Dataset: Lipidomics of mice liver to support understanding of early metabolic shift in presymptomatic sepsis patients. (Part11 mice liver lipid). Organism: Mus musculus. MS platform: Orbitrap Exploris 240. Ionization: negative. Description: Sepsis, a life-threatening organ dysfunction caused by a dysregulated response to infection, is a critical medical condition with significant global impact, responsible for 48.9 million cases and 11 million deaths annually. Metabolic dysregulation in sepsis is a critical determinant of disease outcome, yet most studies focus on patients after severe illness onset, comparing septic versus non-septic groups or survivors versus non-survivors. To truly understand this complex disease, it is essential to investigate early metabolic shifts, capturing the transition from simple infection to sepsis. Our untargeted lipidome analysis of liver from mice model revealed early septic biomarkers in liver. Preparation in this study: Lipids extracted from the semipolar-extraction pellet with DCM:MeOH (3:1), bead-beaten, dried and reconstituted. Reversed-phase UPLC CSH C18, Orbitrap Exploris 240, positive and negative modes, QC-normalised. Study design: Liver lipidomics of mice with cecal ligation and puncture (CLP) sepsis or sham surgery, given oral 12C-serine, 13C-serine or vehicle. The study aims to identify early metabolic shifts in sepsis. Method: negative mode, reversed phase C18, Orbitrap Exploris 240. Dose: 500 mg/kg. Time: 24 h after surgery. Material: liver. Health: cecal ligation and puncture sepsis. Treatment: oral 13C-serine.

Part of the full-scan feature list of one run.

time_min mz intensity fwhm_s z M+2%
9.73 461.116 5.5e5 11 1 27
9.73 846.562 3.0e5 14 - -
9.73 996.077 2.8e5 12 - -
9.73 594.123 2.7e5 8 1 -
9.73 848.497 2.7e5 16 - -
9.73 1017.086 2.5e5 9 - -
9.73 928.522 1.4e5 16 - -
9.74 593.122 4.2e5 10 - -
9.74 297.047 4.1e5 12 - -
9.74 507.121 2.6e5 10 - -
9.74 445.084 1.8e5 11 1 21
9.74 954.232 1.2e5 13 - -
9.75 924.585 3.8e5 14 1 -
9.75 871.581 2.6e5 14 - -
9.75 203.087 2.5e5 29 - -
9.75 904.519 2.3e5 14 1 -
9.75 913.553 1.6e5 13 - -
9.75 872.573 1.5e5 14 - -
9.76 832.598 7.4e5 15 1 -
9.76 894.155 6.3e5 23 1 -
9.76 952.513 2.7e5 12 - -
9.76 967.178 2.4e5 10 1 65
9.76 969.574 1.3e5 12 - -
9.76 1133.134 1.3e5 13 - -
9.77 988.484 5.2e5 15 1 -
9.77 926.514 4.8e5 16 - -
9.77 1050.455 2.2e5 12 - -
9.77 1120.523 1.9e5 18 - -
9.77 850.497 1.3e5 15 1 -
9.78 849.501 1.4e5 13 - -
9.79 990.496 1.8e5 16 - -
9.79 1114.507 1.8e5 16 1 -
9.80 994.501 1.2e5 17 - -
9.82 1056.471 1.9e5 17 1 -
9.82 992.073 1.8e5 6 1 85
9.82 914.551 1.5e5 17 - -
9.82 1058.042 1.4e5 8 1 38
9.82 1056.044 1.2e5 10 1 -
9.83 1030.158 1.5e5 18 1 -
9.85 963.119 7.6e5 7 1 75
9.85 816.554 7.5e5 10 1 20
9.85 1037.119 5.2e5 8 1 83
9.85 977.152 4.0e5 8 1 73
9.85 948.593 1.9e5 10 - -
9.86 1071.167 9.5e5 9 1 89
9.86 1063.136 1.8e5 9 - -
9.86 1048.011 1.5e5 7 - -
9.86 306.937 1.4e5 18 - -
9.87 1139.155 2.7e5 10 1 94
9.88 1061.138 1.4e5 10 1 -
9.89 1089.162 1.6e5 9 1 60
9.89 775.549 1.4e5 12 - -
9.90 1113.135 1.4e5 9 1 85
9.90 1064.136 1.2e5 10 - -
9.91 508.876 1.2e5 11 - -
9.92 304.914 8.1e5 13 - -
9.92 947.178 2.6e5 9 1 72
9.92 378.918 1.4e5 11 - -
9.94 242.943 4.0e5 12 - -
9.94 219.845 3.7e5 11 - -
9.94 288.936 2.5e5 13 1 16
9.95 221.842 2.5e5 12 - -
9.95 372.901 2.0e5 12 - -
9.95 310.931 1.8e5 11 - -
9.96 440.889 2.3e5 11 - -
9.97 249.978 4.5e5 3 - -
9.97 235.926 4.3e5 3 - -
9.97 215.868 3.4e5 3 - -
9.97 239.949 3.3e5 3 - -
9.97 225.897 2.7e5 3 - -
9.97 207.837 2.7e5 9 - -
9.97 205.840 2.5e5 9 - -
9.97 217.866 2.4e5 3 - -
9.97 229.921 1.9e5 3 - -
9.97 231.917 1.4e5 3 - -
9.98 1098.200 1.7e5 9 - -
9.99 1021.185 5.7e5 8 1 50
9.99 341.049 4.2e5 15 - -
9.99 254.957 1.6e5 15 - -
9.99 1053.168 1.5e5 22 1 104
10.00 299.002 7.5e5 33 - -
10.00 1019.181 3.6e5 8 1 -
10.00 252.997 2.4e5 20 - -
10.00 204.974 2.1e5 32 - -
10.00 1097.199 1.9e5 8 3 -
10.00 271.007 1.8e5 20 - -
10.01 221.025 1.1e6 98 - -
10.01 1099.198 1.6e5 9 - -
10.02 346.018 5.1e5 35 - -
10.02 1046.517 1.5e5 16 - -
10.04 1034.554 2.2e5 20 - -
10.04 1158.494 2.0e5 20 - -
10.04 978.525 1.7e5 16 - -
10.04 747.136 1.3e5 10 - -
10.05 983.205 9.5e5 10 1 87
10.05 1088.127 1.8e5 12 - -
10.05 491.359 1.6e5 18 1 -
10.05 1089.505 1.3e5 18 - -
10.05 1045.518 1.3e5 18 - -
10.07 1028.536 1.0e6 17 - -
